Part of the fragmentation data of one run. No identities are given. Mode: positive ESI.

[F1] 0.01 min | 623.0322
big peaks [over 20%]: 393.9706 475.9918 477.9888 540.0049 558.0157 623.0308. mid-size peaks [5 to 20%]: 289.9434 331.9546 351.9593 413.9762 415.9716 455.9871 457.9832 541.0090. small peaks [up to 5%]: 287.9473 291.9394 353.9553 373.9628 395.9664 478.9864 559.0166.

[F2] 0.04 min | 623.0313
big peaks [over 20%]: 393.9713 475.9941 477.9899 540.0060 558.0166 623.0322. mid-size peaks [5 to 20%]: 289.9433 331.9542 351.9599 413.9761 415.9728 455.9875 457.9839 541.0085. small peaks [up to 5%]: 269.9368 287.9478 290.9280 333.9496 353.9568 373.9648 395.9680 559.0193.

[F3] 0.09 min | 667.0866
big peaks [over 20%]: 622.0316. mid-size peaks [5 to 20%]: 152.0560 540.0092 623.0283. small peaks [up to 5%]: 196.0183 233.0641 350.9960 365.8928 412.0006 415.9643 454.9648 625.0459.

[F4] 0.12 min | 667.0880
big peaks [over 20%]: 622.0299. mid-size peaks [5 to 20%]: 152.0573 623.0330. small peaks [up to 5%]: 291.9347 390.0275 455.9619 540.0061 558.0229 624.0303.

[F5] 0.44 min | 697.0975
big peaks [over 20%]: 622.0313. mid-size peaks [5 to 20%]: 152.0566 153.0623 196.0205 350.9917 540.0031 623.0352 624.0443. small peaks [up to 5%]: 277.0847 353.9629 361.9188 368.0370 388.2558.

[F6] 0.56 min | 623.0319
big peaks [over 20%]: 393.9712 475.9942 477.9892 540.0059 558.0170 623.0312. mid-size peaks [5 to 20%]: 289.9439 331.9536 351.9597 413.9767 415.9727 455.9872 457.9834 541.0089. small peaks [up to 5%]: 291.9389 329.9590 333.9501 353.9544 373.9648 395.9675 478.9914 559.0200.

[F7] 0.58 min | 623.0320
big peaks [over 20%]: 475.9943 477.9896 540.0059 558.0165 623.0317. mid-size peaks [5 to 20%]: 289.9432 331.9538 351.9605 393.9702 413.9763 415.9722 455.9868 457.9839 541.0078. small peaks [up to 5%]: 287.9463 329.9587 353.9575 395.9657 478.9914 559.0184.

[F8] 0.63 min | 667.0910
big peaks [over 20%]: 152.0562 622.0317. mid-size peaks [5 to 20%]: 153.0550 196.0168 623.0367. small peaks [up to 5%]: 351.9667 366.9454 469.8497 540.0094 558.0010.

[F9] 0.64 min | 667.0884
big peaks [over 20%]: 152.0549 622.0278 623.0324. mid-size peaks [5 to 20%]: 196.0182 331.9548 368.0399 477.9891 540.0035 558.0183. small peaks [up to 5%]: 101.0686 197.9643 391.0300 475.9977 504.8192 538.9151.

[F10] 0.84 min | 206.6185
big peaks [over 20%]: 110.0713. mid-size peaks [5 to 20%]: 95.0619 111.0745 129.1024 130.0513 130.0933 156.0788 159.9686 165.0742 166.0608 175.0985 176.1205 204.1118. small peaks [up to 5%]: 101.0744 123.0893 131.0518 136.0865 148.0534 159.0562 166.1258 177.0831 178.1204.

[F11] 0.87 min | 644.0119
big peaks [over 20%]: 177.0603 191.0765. mid-size peaks [5 to 20%]: 192.0801 200.0400 226.9510 313.0364 327.0519 345.1462 359.1680 413.1367 427.1509 644.0096. small peaks [up to 5%]: 158.9635 193.0363 207.0484 259.0655 328.1344 331.1406 346.1530 456.1972 513.2393 521.2660.

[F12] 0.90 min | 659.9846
big peaks [over 20%]: 177.0609 191.0755 226.9510 327.0504. mid-size peaks [5 to 20%]: 158.9631 193.0332 207.0498 242.9272 259.0623 313.0358 345.1447 359.1656 362.9242 413.1357 427.1550. small peaks [up to 5%]: 174.9372 192.0774 200.0406 319.1730 343.0243 463.0217 513.2346.

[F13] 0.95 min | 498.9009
big peaks [over 20%]: 158.9637 191.0764 226.9513. mid-size peaks [5 to 20%]: 177.0600. small peaks [up to 5%]: 192.0795 193.0331 207.0486 227.9549 262.1154 292.1275 327.0475.

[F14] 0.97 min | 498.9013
big peaks [over 20%]: 158.9634 191.0764 226.9510. small peaks [up to 5%]: 177.0603 192.0784 207.0497 227.9555.

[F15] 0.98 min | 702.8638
big peaks [over 20%]: 226.9510. mid-size peaks [5 to 20%]: 158.9632 191.0761 362.9261 430.9133. small peaks [up to 5%]: 207.0508 227.9545 242.9266 294.9379 327.0518.

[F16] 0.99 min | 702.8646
big peaks [over 20%]: 158.9636 226.9512. mid-size peaks [5 to 20%]: 191.0760 362.9252. small peaks [up to 5%]: 177.0604 207.0506 227.9550 242.9245 294.9388 327.0509 430.2030 430.9145.

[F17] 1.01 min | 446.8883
big peaks [over 20%]: 106.9505 129.1022 174.9372 177.0602 191.0761 377.1755. mid-size peaks [5 to 20%]: 158.9631 177.0251 178.0607 191.0400 192.0790 201.0843 214.0047 219.0825 226.9517 228.1697 242.9236 248.0644 290.1476 313.1234 347.1916 378.1740.

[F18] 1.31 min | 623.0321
big peaks [over 20%]: 475.9946 477.9900 540.0070 558.0161 623.0317. mid-size peaks [5 to 20%]: 331.9544 351.9617 393.9701 413.9761 415.9723 455.9868 457.9848 541.0090. small peaks [up to 5%]: 289.9436 290.9273 329.9586 353.9563 373.9648 478.9874 559.0244.

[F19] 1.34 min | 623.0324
big peaks [over 20%]: 393.9712 477.9880 540.0051 558.0151 623.0311. mid-size peaks [5 to 20%]: 289.9431 331.9536 351.9593 413.9761 415.9707 455.9880 457.9843 475.9934 541.0078. small peaks [up to 5%]: 269.9374 287.9471 290.9260 291.9393 329.9569 353.9546 478.9851 559.0195.

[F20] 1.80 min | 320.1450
big peaks [over 20%]: 158.0924 320.1457. mid-size peaks [5 to 20%]: 117.0534 130.0496 134.0806 143.1179 148.0599 159.0770 180.0858 261.1223 274.1404 302.1336. small peaks [up to 5%]: 99.0427 113.0705 115.0866 116.0704 141.0649 144.0649 170.0450 184.1067 233.1293 256.1274.

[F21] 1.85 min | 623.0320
big peaks [over 20%]: 393.9703 455.9859 475.9924 477.9880 540.0046 558.0148 623.0305. mid-size peaks [5 to 20%]: 289.9415 331.9528 351.9593 395.9646 413.9759 415.9720 457.9814 541.0095. small peaks [up to 5%]: 125.9902 269.9365 290.9281 333.9491 353.9547 478.9901 559.0186.

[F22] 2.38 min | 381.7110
big peaks [over 20%]: 129.1013 136.0747 215.1384. mid-size peaks [5 to 20%]: 119.0483 137.0784 147.0436 181.0961 239.1139 239.1491 240.1337 343.2324. small peaks [up to 5%]: 128.0812 129.0647 146.0922 202.0854 211.1184 216.1400 240.0977 257.1238 292.1303 351.1655 367.2068.

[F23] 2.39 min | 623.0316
big peaks [over 20%]: 393.9699 475.9926 477.9895 540.0060 558.0169 623.0311. mid-size peaks [5 to 20%]: 287.9477 289.9432 331.9531 351.9604 413.9767 415.9723 455.9868 457.9838 541.0081. small peaks [up to 5%]: 269.9382 290.9269 329.9582 353.9532 373.9654 395.9670 478.9843.

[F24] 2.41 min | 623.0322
big peaks [over 20%]: 393.9702 475.9926 477.9886 540.0056 558.0164 623.0306. mid-size peaks [5 to 20%]: 289.9437 331.9561 351.9600 413.9760 415.9724 455.9883 457.9822 541.0074. small peaks [up to 5%]: 291.9410 353.9564 395.9655 478.9893 559.0259 602.0226.

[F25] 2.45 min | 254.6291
big peaks [over 20%]: 110.0704 120.0790 227.1144. mid-size peaks [5 to 20%]: 97.0288 111.0690 121.0846 122.0693 129.1009 136.0793 138.0614 156.0750 166.0612 178.1331 194.1302 195.1124 209.0969 223.1551 228.1125 234.1202 235.1199 251.1492 252.1530.

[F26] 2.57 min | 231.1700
big peaks [over 20%]: 159.0767 184.1075. mid-size peaks [5 to 20%]: 96.0789 115.0841 138.1025 139.0870 141.0651 185.1081 212.1028. small peaks [up to 5%]: 95.0605 99.0164 111.0909 113.0661 121.0810 155.0830 166.0998 176.0242 213.1038 229.1518.

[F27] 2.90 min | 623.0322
big peaks [over 20%]: 393.9715 475.9949 477.9896 540.0057 558.0164 623.0319. mid-size peaks [5 to 20%]: 197.1281 231.0967 241.0838 259.0923 289.9435 331.9541 351.9584 353.9557 413.9778 415.9711 455.9870 457.9827 541.0106. small peaks [up to 5%]: 213.0860 215.1367 291.9396.

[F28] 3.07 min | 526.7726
big peaks [over 20%]: 203.1020 223.1566 341.2169. mid-size peaks [5 to 20%]: 110.0695 116.0698 187.1077 204.1056 226.1187 244.1665 251.1500 279.1325 280.1331 342.2240 361.1970 379.2065 430.2252. small peaks [up to 5%]: 129.0994 136.0737 178.1348 227.1143 239.1482 483.2117.

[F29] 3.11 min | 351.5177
big peaks [over 20%]: 110.0708 129.1011 136.0747 178.1329 207.1124 217.1342 223.1537 251.1488. mid-size peaks [5 to 20%]: 116.0709 169.0952 187.1079 194.0900 196.1075 203.1017 225.1214 226.1254 239.1472 240.1324 244.1272 294.1792 309.1557 339.2016.

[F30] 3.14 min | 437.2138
big peaks [over 20%]: 110.0702 156.0764 437.2148. mid-size peaks [5 to 20%]: 129.1007 152.0822 157.0822 180.0773 391.2093. small peaks [up to 5%]: 111.0744 112.0837 136.0765 139.0477 166.0610 169.0590 173.1289 175.1114 203.0992 247.1544 249.0973 251.1489 254.1521 269.1599.

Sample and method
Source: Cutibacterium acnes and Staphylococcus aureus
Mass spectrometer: maXis
Preparation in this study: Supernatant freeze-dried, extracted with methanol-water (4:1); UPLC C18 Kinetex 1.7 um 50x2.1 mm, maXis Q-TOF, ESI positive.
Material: culture supernatant
Extract: methanol-water (4:1)
Time: day 6
Treatment: coculture
Strain: KPA171202 and JE2
Medium: BHI broth, anaerobic
Project: C.acnes and S.aureus BHI coculture
